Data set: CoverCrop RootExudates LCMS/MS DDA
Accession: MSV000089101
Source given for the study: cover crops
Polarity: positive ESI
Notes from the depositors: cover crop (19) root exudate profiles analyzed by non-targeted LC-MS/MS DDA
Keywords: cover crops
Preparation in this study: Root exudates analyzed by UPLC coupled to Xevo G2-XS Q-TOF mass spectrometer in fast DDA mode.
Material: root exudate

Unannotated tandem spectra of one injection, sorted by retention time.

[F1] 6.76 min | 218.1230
91.054 100
91.060 37
92.059 7
136.076 13
136.083 5
137.080 3
143.097 2

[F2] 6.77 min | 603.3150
234.070 2
287.174 33
288.181 6
339.156 100
340.142 3
340.162 12

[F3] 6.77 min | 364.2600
69.069 10
83.086 38
100.113 100
101.035 18
101.117 12
116.081 10
140.112 14
149.064 30
163.084 20
177.091 8
179.094 8
183.112 14
184.119 9
203.069 15
208.178 11
217.986 9
231.094 10
237.012 10
260.125 12
261.146 13
265.201 21
283.190 13
301.188 14
307.150 8
323.124 10
324.137 12
324.178 8
346.229 12

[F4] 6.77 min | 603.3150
133.088 3
149.023 5
177.088 3
207.072 6
265.118 3
287.177 45
321.183 4
339.129 5
339.157 100
339.232 2
340.162 16
340.182 6
404.151 2
424.705 3
466.152 2
475.090 2
477.228 3
490.212 3
503.873 4
521.178 8
558.320 6
587.253 2
603.323 13

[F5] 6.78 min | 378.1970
102.072 4
107.053 7
107.087 3
115.066 3
135.080 100
135.088 16
136.085 6
149.024 3
167.085 4
179.104 73
179.114 54
180.113 17
195.071 3
199.029 4
203.138 3
207.143 3
223.133 18
223.145 6
224.067 4
240.126 3
255.145 3
257.083 3
264.047 4
270.195 3
273.135 3
321.163 4
338.150 3
343.184 3

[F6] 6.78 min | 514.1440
101.060 7
138.059 7
149.024 41
150.027 18
151.024 9
151.039 7
207.066 18
208.071 32
209.068 17
209.077 18
210.071 18
232.026 7
264.071 7
265.105 29
265.125 12
266.114 100
267.106 38
267.117 51
268.109 14
268.138 19
287.169 14
287.179 11
288.184 9
289.096 28
397.060 12
398.208 9
407.202 17
471.247 9

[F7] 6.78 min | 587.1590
87.049 5
100.116 23
149.020 20
149.028 27
149.035 7
157.051 11
189.052 6
207.067 100
207.079 22
207.105 4
208.064 5
215.099 7
247.096 16
247.109 6
248.106 4
264.170 4
277.075 9
287.176 15
288.168 4
309.142 4
336.046 8
355.081 10
413.127 15
414.150 6
442.753 4
525.255 4
525.281 4
547.315 6

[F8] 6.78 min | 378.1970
107.049 9
135.081 60
135.090 16
136.082 3
147.124 4
173.104 3
179.109 100
180.109 10
180.119 3
183.053 3
195.956 3
223.092 3
223.136 38
247.082 3
276.150 3
277.177 3
279.110 3
282.113 3
287.161 3
291.169 6
317.216 6
319.192 3
320.172 4
320.193 4
321.212 3
337.174 7
337.203 4
378.201 8

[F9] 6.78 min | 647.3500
59.049 4
149.023 2
167.037 3
175.138 5
197.120 2
249.124 5
265.169 2
266.167 3
287.172 100
288.179 4
303.184 3
304.198 2
310.220 3
325.038 5
339.044 4
362.213 2
375.260 3
381.190 3
384.170 3
398.149 2
465.192 2
469.084 4
502.506 4
553.140 3
562.116 4
565.099 2
601.413 2
647.356 10

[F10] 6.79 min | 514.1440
149.023 50
150.025 21
151.030 36
153.058 11
191.152 9
207.063 9
207.074 14
207.080 24
208.069 12
208.077 14
209.077 16
209.095 9
210.089 9
247.069 9
249.058 9
265.107 40
266.110 76
267.113 100
268.120 86
289.103 12
319.164 10
326.147 8
329.157 8
339.132 7
348.217 10
391.220 8
451.199 14
487.514 7

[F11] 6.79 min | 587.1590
87.042 4
100.114 28
100.120 15
137.892 4
149.024 44
149.105 6
157.049 22
157.058 6
189.047 6
189.061 8
190.069 4
207.069 100
208.069 6
247.100 16
277.082 10
310.101 5
355.080 22
356.090 5
363.102 7
381.118 5
413.117 14
414.137 7
458.250 5
483.113 4
542.255 4
544.394 4
546.294 6
587.165 12

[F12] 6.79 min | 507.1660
149.024 28
150.022 4
150.029 5
189.056 3
190.066 3
207.066 29
208.068 7
208.081 5
243.083 3
243.094 3
263.027 3
265.108 100
266.111 35
267.109 2
267.127 3
283.116 3

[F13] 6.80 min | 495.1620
112.116 6
127.083 4
149.023 25
149.035 7
155.040 4
176.104 3
189.053 5
207.066 22
207.078 5
221.119 3
231.086 4
232.097 4
265.109 100
266.113 10
271.113 3
271.132 3
283.157 3
288.099 2
290.140 3
294.290 4
323.146 3
337.135 3
340.145 3
366.351 3
403.218 3
453.111 4
454.121 25
455.118 5

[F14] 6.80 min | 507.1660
149.025 24
150.030 6
189.056 5
207.066 31
208.069 12
243.085 10
263.030 2
265.107 100
266.112 32
267.111 2

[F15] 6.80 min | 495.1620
99.048 5
149.020 13
149.026 34
190.063 4
207.057 6
207.069 22
213.084 5
231.083 7
265.102 36
265.112 100
266.119 3
294.281 16
295.279 3
297.149 3
333.235 4
340.740 4
367.087 5
394.092 5
395.213 4
432.178 3
436.754 4
453.118 5
454.106 3
454.125 19
454.140 12
455.117 7
455.144 3
477.298 7

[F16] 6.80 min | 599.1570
121.072 43
272.177 28
273.110 30
284.209 27
287.182 37
291.135 33
295.207 27
327.191 29
328.680 30
347.107 27
349.000 35
381.060 46
406.701 31
408.179 30
414.239 30
418.379 100
419.369 66
419.387 41
437.186 41
442.016 38
450.153 38
456.120 37
479.150 46
500.397 30
512.301 32
518.751 29
552.042 30
582.296 47

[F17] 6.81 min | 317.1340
95.089 26
105.071 37
107.086 10
109.106 9
121.104 8
123.046 15
123.080 35
123.089 10
124.082 16
129.081 9
133.067 33
135.083 10
137.062 9
147.084 8
151.075 100
151.086 14
153.104 30
157.099 10
165.092 17
178.052 11
179.062 12
179.072 27
179.110 15
193.083 10
203.105 26
203.119 13
235.181 26
277.149 24

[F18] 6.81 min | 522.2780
112.116 4
165.090 3
175.093 12
204.982 4
207.064 11
223.133 3
229.047 6
264.069 6
265.104 6
277.146 4
308.119 3
315.067 3
341.248 3
370.230 4
390.204 3
403.122 5
406.199 6
442.343 100
443.336 6
443.357 27
443.391 4
463.195 5
464.316 4
467.773 6
476.093 5
478.332 4
493.244 3
505.276 4

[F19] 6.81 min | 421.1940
93.076 26
113.065 34
125.026 23
132.014 23
138.997 27
149.100 26
188.077 30
188.793 20
189.059 20
190.896 20
193.099 40
196.151 21
198.039 21
217.090 23
233.115 31
235.135 28
245.109 28
261.178 22
305.159 20
334.202 23
337.175 31
349.174 24
361.171 40
363.191 86
375.228 34
381.173 100
381.193 87
404.241 23

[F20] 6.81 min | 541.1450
117.053 5
189.055 6
189.063 6
207.062 8
215.058 8
218.005 5
229.047 10
252.004 6
254.125 5
261.986 6
263.006 6
265.105 100
266.114 10
327.125 14
335.122 6
339.977 5
372.268 5
394.156 5
413.180 16
425.012 5
425.157 5
441.204 5
495.188 10
516.279 5
518.814 12
522.799 5
523.197 7
524.155 9

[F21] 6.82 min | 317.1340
95.089 11
105.070 66
123.081 100
133.067 39
135.076 11
137.058 17
139.040 12
147.120 14
149.060 13
151.074 56
151.083 47
151.090 11
153.102 35
153.112 13
161.064 19
178.169 20
179.072 45
179.103 23
179.123 16
193.083 13
203.106 30
203.114 18
225.128 16
235.182 47
270.140 21
271.208 12
277.140 26
277.154 43

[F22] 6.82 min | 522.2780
122.078 16
149.070 20
155.053 7
163.082 13
163.122 14
245.098 9
265.100 20
265.111 16
297.041 8
322.654 9
324.197 8
343.702 7
355.235 10
389.184 9
409.238 17
412.175 12
420.719 10
428.733 16
432.272 16
435.288 7
442.326 29
442.342 100
443.332 10
443.352 53
463.256 9
466.021 7
494.255 7
505.230 14

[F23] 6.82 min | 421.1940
87.047 21
89.060 47
99.043 35
109.102 28
111.081 23
112.113 20
116.037 19
149.030 32
182.157 20
207.068 59
208.071 22
210.133 18
225.126 21
233.118 31
235.141 23
253.036 25
254.130 21
325.169 19
333.204 36
355.080 20
360.253 18
361.159 23
363.164 20
381.181 100
384.255 20
393.245 22
403.208 26
403.223 28

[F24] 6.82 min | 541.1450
149.026 11
161.058 7
171.005 5
189.053 8
203.953 6
207.064 32
215.053 6
217.126 6
229.049 42
247.980 10
251.085 11
261.997 8
265.107 100
265.122 23
266.117 9
295.129 11
310.162 7
327.121 23
327.143 5
360.681 9
363.066 5
370.198 11
406.212 5
421.110 9
425.003 6
437.124 5
457.222 6
483.138 5

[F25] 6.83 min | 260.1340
77.038 6
91.052 3
103.054 2
105.034 92
105.066 5
106.037 3
106.044 3
115.055 34
117.066 8
117.075 6
133.065 76
134.068 7
161.061 100
162.063 8
178.160 3
245.089 3

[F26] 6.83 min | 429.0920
121.028 3
131.121 3
147.009 37
149.023 79
149.031 47
189.053 22
190.057 4
205.052 55
206.029 4
206.054 8
207.065 100
207.074 32
208.075 10
218.172 3
247.090 7
263.089 6
265.107 4
310.105 3
318.172 3
330.230 4
340.265 4
341.174 3
347.163 3
353.067 8
371.086 6
389.140 3
389.186 3
412.216 3

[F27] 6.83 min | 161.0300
55.018 5
65.036 3
77.035 7
77.041 38
77.047 13
79.056 20
89.039 5
91.051 7
91.060 4
102.013 4
103.043 9
103.050 4
103.058 4
104.060 5
105.033 100
105.073 8
106.041 4
115.048 7
115.056 27
116.058 12
116.065 4
119.086 4
121.023 5
121.031 6
134.071 6
146.100 4
147.016 8
147.107 5

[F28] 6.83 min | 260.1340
77.041 5
91.054 3
105.034 92
105.067 2
115.054 18
116.060 5
117.070 12
133.065 72
134.071 5
161.060 100
162.063 6

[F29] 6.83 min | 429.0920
112.082 3
121.024 3
137.972 3
147.009 15
149.023 70
149.032 19
150.023 6
150.034 3
161.035 3
161.045 3
165.018 11
165.028 5
187.035 3
189.055 25
205.050 40
206.024 3
207.065 100
208.071 9
247.100 3
249.039 4
263.091 4
303.137 3
329.222 5
346.702 3
353.080 7
355.080 3
388.178 4
389.137 6

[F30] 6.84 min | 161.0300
55.942 4
75.029 3
77.040 96
78.043 13
78.050 3
79.058 8
80.035 8
89.042 3
91.054 4
105.036 100
105.070 14
106.033 13
106.064 3
115.053 32
115.060 15
115.117 3
116.061 6
118.081 3
119.088 4
139.001 3
146.072 3
146.095 3

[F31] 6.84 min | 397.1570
71.088 29
73.032 34
112.123 52
123.043 88
124.044 39
149.029 54
177.138 62
193.127 41
209.086 100
221.142 39
239.090 36
251.205 29
255.149 40
275.137 38
290.215 48
294.151 38
312.107 30
316.126 30
327.089 30
356.158 80
356.200 39
357.207 99
365.156 52
380.149 38
380.195 41
380.213 31
382.068 31
393.263 77

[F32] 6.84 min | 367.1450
83.090 53
107.073 34
123.042 34
128.043 47
130.035 36
133.104 44
149.034 43
149.135 63
153.075 39
158.961 56
163.124 67
203.082 61
206.130 40
217.092 93
228.976 74
229.145 47
266.102 44
267.139 100
267.905 41
279.121 81
290.144 54
303.140 37
309.176 47
322.168 36
326.144 40
331.157 83
350.212 53
350.223 51

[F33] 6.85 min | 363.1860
114.096 45
123.047 27
127.117 31
145.105 72
155.095 35
161.068 100
163.077 41
199.141 27
219.138 44
231.089 30
235.139 61
249.069 36
263.048 26
275.161 45
276.168 43
281.219 37
299.104 29
302.190 37
305.173 32
307.129 30
319.208 40
322.196 28
323.188 32
327.191 28
327.289 72
345.200 29
345.212 33
349.179 29

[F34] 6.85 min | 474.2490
113.062 31
133.100 19
149.024 100
163.078 48
179.114 18
199.153 17
209.075 23
219.070 27
229.047 17
229.056 20
245.114 20
245.125 21
263.228 30
269.150 24
322.057 19
333.174 23
335.100 45
351.079 32
357.278 18
375.176 24
388.116 28
429.196 18
433.188 24
433.225 23
434.150 31
434.228 19
457.215 36
457.267 16

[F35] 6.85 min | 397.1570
121.035 25
123.036 39
123.043 100
144.942 25
165.053 28
166.127 39
177.098 51
196.134 49
206.117 23
209.074 23
209.085 20
209.097 18
240.112 26
248.102 18
251.132 39
270.081 19
279.202 22
315.211 34
321.119 18
329.835 22
333.178 28
339.113 28
343.134 24
356.172 24
356.195 25
357.170 23
380.279 26
397.151 29

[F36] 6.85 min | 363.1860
111.044 63
125.095 32
146.069 49
149.024 55
149.105 75
151.044 39
164.051 31
172.116 53
180.116 100
181.139 33
195.107 40
203.134 54
213.127 45
235.131 88
237.152 47
238.119 35
239.186 52
241.115 51
272.705 36
275.159 37
283.073 32
287.110 40
287.162 45
310.180 53
323.141 84
334.173 35
345.167 42
345.206 91

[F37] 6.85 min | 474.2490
88.076 15
108.096 24
149.026 25
151.084 20
191.068 20
207.063 50
207.075 16
223.151 20
224.170 21
229.050 35
235.110 15
251.035 15
258.133 27
268.115 14
314.127 15
338.703 28
351.104 24
358.098 17
359.009 46
373.071 14
375.182 16
411.265 17
417.053 100
417.074 34
417.180 15
419.227 18
433.161 27
474.243 53

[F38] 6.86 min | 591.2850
140.073 5
193.109 2
207.065 3
207.075 4
209.194 3
259.178 3
265.103 3
289.164 4
330.212 2
353.070 2
353.095 3
376.713 2
407.166 4
455.110 2
471.171 3
474.136 2
475.088 3
476.852 3
527.260 2
530.348 3
531.272 3
533.335 2
551.270 3
573.268 3
574.303 3
574.339 4
584.524 3
591.292 100

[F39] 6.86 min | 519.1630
121.023 15
151.083 17
181.121 14
207.062 44
207.073 36
217.122 34
255.084 26
265.111 100
310.083 20
323.154 48
326.296 20
341.728 18
351.188 14
365.199 20
371.184 14
386.100 23
403.950 22
413.706 18
422.815 17
427.013 27
444.206 15
455.219 15
461.137 35
474.392 27
475.097 16
475.284 14
479.285 15
489.346 25

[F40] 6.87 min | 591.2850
133.089 9
140.065 19
140.076 8
155.110 6
166.999 5
199.065 5
205.134 6
207.065 7
221.093 21
309.133 6
324.149 9
339.048 12
341.041 9
359.257 17
404.224 11
416.246 6
435.276 7
440.193 6
446.332 6
457.101 8
459.747 5
462.199 8
494.297 6
503.249 9
514.317 5
531.293 6
533.259 8
591.284 100

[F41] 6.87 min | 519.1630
149.022 60
157.089 41
207.069 37
218.137 51
229.131 37
251.132 51
265.109 83
265.120 81
266.118 39
287.112 39
288.090 55
305.105 42
368.986 65
376.240 43
380.261 42
381.190 40
403.101 44
403.220 44
417.246 43
430.741 79
459.246 49
461.215 54
475.282 100
476.287 41
480.046 42
501.271 42
501.298 53
502.212 47

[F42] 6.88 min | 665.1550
149.024 12
207.066 46
208.070 5
265.108 42
266.112 4
329.068 2
352.992 2
353.006 2
355.082 13
367.093 3
411.041 7
413.124 22
414.121 2
414.137 3
450.109 11
469.080 100
470.084 18
487.091 2
617.097 4

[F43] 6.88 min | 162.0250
65.036 62
65.042 100
75.025 10
93.034 39
93.040 12
103.021 7
106.064 5
107.071 12
107.085 6
114.047 5
116.056 5
121.007 5
121.024 12
121.032 21
122.037 6
133.060 5
144.042 12
147.071 5
159.079 6

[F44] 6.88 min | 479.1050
98.023 8
132.014 16
149.025 75
161.035 100
177.031 11
180.104 19
204.990 8
206.022 9
207.066 63
207.076 22
215.086 13
226.040 38
235.043 55
256.163 37
263.019 13
264.059 9
264.073 8
265.108 18
265.118 9
273.071 19
289.146 8
323.159 15
331.215 12
355.178 22
379.292 8
421.216 8
438.155 30
469.104 14

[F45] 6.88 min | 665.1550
149.024 11
207.066 55
208.069 5
265.107 36
266.110 3
353.000 3
355.082 15
411.041 5
413.124 27
414.128 5
450.106 11
469.080 100
470.086 19
471.092 3
487.089 2
617.101 7
618.101 2

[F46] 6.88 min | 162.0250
65.039 100
75.022 10
75.027 11
80.952 4
91.059 4
93.039 4
93.070 4
105.075 7
106.071 6
116.052 4
116.064 7
121.030 41
133.088 5
135.051 7
147.110 4

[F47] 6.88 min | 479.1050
98.025 21
118.060 18
132.013 12
149.026 100
161.037 25
177.098 13
180.103 71
204.986 12
206.025 17
207.060 35
207.074 63
226.036 29
235.034 12
235.044 36
238.144 21
256.156 65
256.168 28
265.105 24
265.116 22
294.277 15
301.080 12
331.208 17
375.120 17
394.202 13
417.286 13
438.153 21
461.261 22
462.223 14

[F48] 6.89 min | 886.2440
207.077 2
391.008 2
453.117 53
454.119 92
455.120 100
456.126 42
457.126 6
661.161 3
662.155 2
736.508 2
752.133 5
809.172 5
810.172 40
811.167 7
852.487 2
868.226 20
869.234 5
886.238 40

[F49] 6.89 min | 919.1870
163.075 4
207.062 2
445.047 2
445.069 9
475.102 2
487.056 10
488.056 9
489.053 100
489.126 4
490.057 15
491.041 3
491.074 5
901.151 4
901.179 4
901.200 5
902.164 3
919.187 52

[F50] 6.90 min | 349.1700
105.033 18
127.042 13
131.083 16
158.971 12
160.994 18
161.136 18
162.105 15
167.077 28
167.088 23
186.977 24
189.138 26
193.087 14
204.982 100
206.107 26
221.157 17
232.975 16
233.121 12
241.127 16
267.128 27
291.162 49
291.184 16
292.051 13
292.163 17
303.205 15
314.192 17
329.197 12
331.187 18
331.202 44

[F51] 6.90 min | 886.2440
265.101 3
265.115 4
438.077 2
453.115 54
454.120 100
455.121 92
456.112 22
456.130 30
457.132 7
603.113 2
752.138 3
809.185 5
810.169 38
810.197 19
811.151 4
811.178 9
867.228 2
867.627 3
868.217 8
868.250 10
886.245 37
